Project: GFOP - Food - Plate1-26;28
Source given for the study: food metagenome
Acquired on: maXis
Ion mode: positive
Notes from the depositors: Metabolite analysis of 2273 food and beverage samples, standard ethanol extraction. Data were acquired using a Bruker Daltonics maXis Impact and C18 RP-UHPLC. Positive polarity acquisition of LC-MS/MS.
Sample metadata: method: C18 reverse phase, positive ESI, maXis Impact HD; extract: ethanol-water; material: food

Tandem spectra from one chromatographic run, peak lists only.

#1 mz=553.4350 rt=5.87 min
strong (>30%): 553.436
medium (5-30%): 535.427 536.423
weak (<5%): 125.072

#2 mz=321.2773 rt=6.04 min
strong (>30%): 209.152
medium (5-30%): 210.155 321.280
weak (<5%): 127.073 139.073 209.103

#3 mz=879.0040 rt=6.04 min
strong (>30%): 308.127
medium (5-30%): 309.131 326.138 343.126 414.162
weak (<5%): 120.082 232.095 310.135 327.140 593.263 879.002

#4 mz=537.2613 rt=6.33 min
strong (>30%): 119.086 123.056 135.081
medium (5-30%): 120.088 124.060
weak (<5%): 107.086 111.046 126.057 129.055 135.058 147.066 184.077 281.138 415.217 437.209

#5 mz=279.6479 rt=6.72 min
strong (>30%): 125.000 184.075 240.099
medium (5-30%): 86.098 98.984 104.108 110.975 131.001 131.050 136.932 143.005 147.000 149.011 154.942 162.949 166.063 172.951 180.958 181.028 185.080 189.053 190.962 198.968 199.966 216.981 257.106
weak (<5%): 163.019

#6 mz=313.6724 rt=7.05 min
strong (>30%): 131.002 149.061 184.076
medium (5-30%): 104.107 105.035 112.990 149.013 154.943 167.027 180.958 198.967 210.963 228.981 246.990

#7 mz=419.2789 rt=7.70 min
strong (>30%): 419.278
medium (5-30%): 149.010

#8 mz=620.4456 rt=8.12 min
strong (>30%): 477.991 540.006 620.446
medium (5-30%): 331.956 351.961 353.962 393.972 413.976 415.974 455.987 457.984 475.995 541.011 558.018
weak (<5%): 125.992 269.937 274.930 287.949 289.944 291.942 309.953 311.949 329.960 333.952 352.945 354.942 391.978 395.973 411.983 416.960 478.986 496.003 559.023 602.023

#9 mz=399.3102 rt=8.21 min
strong (>30%): 399.310
medium (5-30%): 175.016 231.079
weak (<5%): 119.017 193.026 232.083

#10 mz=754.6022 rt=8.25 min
strong (>30%): 255.212 694.577 695.581 754.593
medium (5-30%): 161.135 537.467 538.482 647.540 674.538 676.565 677.574 692.557 693.563 696.585 736.588 752.575

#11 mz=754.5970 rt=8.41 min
strong (>30%): 255.215 694.578 695.580 754.600
medium (5-30%): 121.064 161.096 178.125 184.075 256.219 537.464 647.555 648.547 676.562 677.571 692.569 693.575 694.495 696.582 736.594 737.601 752.579

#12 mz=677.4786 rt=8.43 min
strong (>30%): 677.481
weak (<5%): 184.075

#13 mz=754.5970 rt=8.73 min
strong (>30%): 255.212 694.580 695.584 754.599
medium (5-30%): 147.119 161.135 165.094 184.077 256.219 537.467 538.470 647.546 648.543 676.565 677.578 692.566 696.585 736.596 737.588
weak (<5%): 121.067 159.117 178.124 179.106 182.116 539.486 649.543 693.567 751.545 752.580

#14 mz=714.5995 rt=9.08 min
strong (>30%): 694.578 695.583 696.596 697.598
medium (5-30%): 128.073 255.215 577.523 698.592 712.589
weak (<5%): 538.470

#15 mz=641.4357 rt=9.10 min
strong (>30%): 641.435 641.935
medium (5-30%): 641.367

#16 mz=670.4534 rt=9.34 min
strong (>30%): 670.457
medium (5-30%): 117.093 389.251 447.294 505.344 622.031
weak (<5%): 175.131

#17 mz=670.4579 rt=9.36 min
strong (>30%): 670.458
medium (5-30%): 447.291 622.035
weak (<5%): 117.093 186.130 331.212 389.245 621.415

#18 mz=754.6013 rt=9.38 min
strong (>30%): 255.213 694.578 695.579 754.600
medium (5-30%): 165.093 184.075 256.216 537.468 538.471 647.541 648.543 676.567 677.574 696.587 736.590 737.589
weak (<5%): 121.067 147.119 161.096 161.134 164.108 178.125 179.106 182.118 196.138 198.116 394.306 649.551 678.577 692.559 693.567 697.595 738.591 752.579

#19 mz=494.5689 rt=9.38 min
strong (>30%): 494.569
medium (5-30%): 494.495

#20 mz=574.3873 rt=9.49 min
strong (>30%): 574.388
medium (5-30%): 157.123

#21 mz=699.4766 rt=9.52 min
strong (>30%): 184.075 696.592 699.477
medium (5-30%): 117.092 162.131 430.335 678.583 679.587 680.591 697.602
weak (<5%): 175.136 396.326 431.334 447.304 505.344 538.487 563.380 621.412 660.598 679.452 680.456

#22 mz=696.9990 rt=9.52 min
strong (>30%): 678.583 679.592 694.586
medium (5-30%): 117.094 140.110 161.133 162.127 175.135 184.074 233.178 255.207 291.215 389.254 430.328 447.293 505.334 537.482 621.422 676.571 677.574 678.521 680.599

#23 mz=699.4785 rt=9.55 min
strong (>30%): 184.074 696.594 699.476
medium (5-30%): 430.335 621.421 678.590 679.588 697.595
weak (<5%): 117.091 120.968 140.107 164.009 175.134 185.080 255.212 389.256 447.296 505.353 563.379 679.458 680.596 681.601 697.496

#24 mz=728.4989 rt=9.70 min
strong (>30%): 728.499
medium (5-30%): 117.092 255.211 668.566
weak (<5%): 108.085 157.126 175.135 184.073 186.125 233.183 387.239 389.254 447.302 505.333 511.454 563.378 621.402 650.550 651.548 669.575 725.580

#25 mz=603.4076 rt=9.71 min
strong (>30%): 603.411
medium (5-30%): 157.124 348.260 349.263 366.267 601.049

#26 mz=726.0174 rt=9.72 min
strong (>30%): 117.090 157.125 186.123 255.207 389.254 447.297 505.337 542.488 552.527 563.375 621.409 666.488 668.565 710.587 723.491

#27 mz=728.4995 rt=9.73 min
strong (>30%): 728.497
weak (<5%): 115.078 117.094 157.106 175.134 184.075 186.124 255.213 337.105 389.250 447.306 503.326 505.343 563.371 621.422 668.566 669.581 679.464 680.448 711.585

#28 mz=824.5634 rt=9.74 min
strong (>30%): 252.269 264.270 286.071 494.288 630.617 824.563
medium (5-30%): 184.072 207.010 253.275 265.275 266.289 270.280 282.281 350.247 384.379 476.281 495.291 496.300 508.305 566.550 567.558 618.619 631.621 632.636 648.630 806.556 810.679
weak (<5%): 225.017 313.283 392.254 505.341 598.340 807.558 811.676

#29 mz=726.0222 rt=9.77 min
strong (>30%): 337.106 447.296 552.537 668.565
medium (5-30%): 117.090 146.985 184.070 338.112 389.257 429.375 505.328 563.380 621.427 669.578 679.458 710.593

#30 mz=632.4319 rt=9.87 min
strong (>30%): 632.431
weak (<5%): 99.081 439.376 630.070 630.410

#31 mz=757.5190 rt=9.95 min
strong (>30%): 184.075 694.576 754.596 757.518
medium (5-30%): 185.079 255.211 537.468 647.541 676.567 677.574 678.579 695.581 696.591 697.598 755.600
weak (<5%): 117.091 121.066 125.002 161.097 161.132 165.092 178.124 256.215 389.258 447.295 505.335 538.472 563.382 621.420 648.545 649.563 679.471 698.598 736.591 737.587 738.600

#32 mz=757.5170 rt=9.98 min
strong (>30%): 184.075 694.578 757.518
medium (5-30%): 185.078 255.212 256.217 647.545 676.570 677.573 678.586 695.579 696.591 697.593 736.586 754.600 755.605
weak (<5%): 161.095 161.134 165.091 178.123 182.119 186.126 313.197 389.255 447.290 505.338 537.474 538.472 539.487 563.381 648.544 649.554 679.586 698.597 737.588 738.614

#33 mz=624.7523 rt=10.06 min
strong (>30%): 622.030
medium (5-30%): 540.008 623.033
weak (<5%): 475.994 477.991 558.020

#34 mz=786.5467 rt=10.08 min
strong (>30%): 184.075 786.540
medium (5-30%): 185.078
weak (<5%): 117.090 175.132 186.125 331.212 389.250 447.293 486.267 505.331 563.374 679.456

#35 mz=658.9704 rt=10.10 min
strong (>30%): 117.093 655.450 655.955

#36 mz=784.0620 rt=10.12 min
strong (>30%): 184.074
medium (5-30%): 117.093 175.135 185.078 389.258 447.290 505.334 563.378 679.457 737.510 780.848 781.184 781.518 781.852
weak (<5%): 86.097 115.074 157.103 157.127 186.125 215.149 233.175 244.168 291.217 313.208 390.252 464.282 506.336 564.376 621.422 622.425 680.463 727.809 781.037 782.510

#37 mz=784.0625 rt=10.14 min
strong (>30%): 184.075
medium (5-30%): 117.092 185.079 186.126 389.252 447.292 505.339 563.372 679.460 780.842 781.184 781.515
weak (<5%): 115.076 124.998 146.985 148.007 157.126 175.136 215.144 233.176 273.188 313.200 331.212 506.325 564.382 599.506 621.425 622.424 737.503 738.513 781.851

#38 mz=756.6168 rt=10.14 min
strong (>30%): 184.075 255.213 694.579 695.583 696.592 754.600 756.612
medium (5-30%): 256.214 337.105 537.473 538.461 539.482 647.540 676.565 677.569 678.585 679.586 697.598 698.603 736.593 737.597
weak (<5%): 125.001 147.118 161.095 161.133 165.094 175.135 178.126 185.077 196.135 649.557 693.556 738.609 739.607 753.493 754.519

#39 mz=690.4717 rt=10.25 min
strong (>30%): 690.471
medium (5-30%): 255.210 676.573 687.462
weak (<5%): 177.114 285.241 522.530 688.460

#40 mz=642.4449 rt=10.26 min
strong (>30%): 160.076 639.415 640.413 640.945
medium (5-30%): 133.086 371.233 639.772
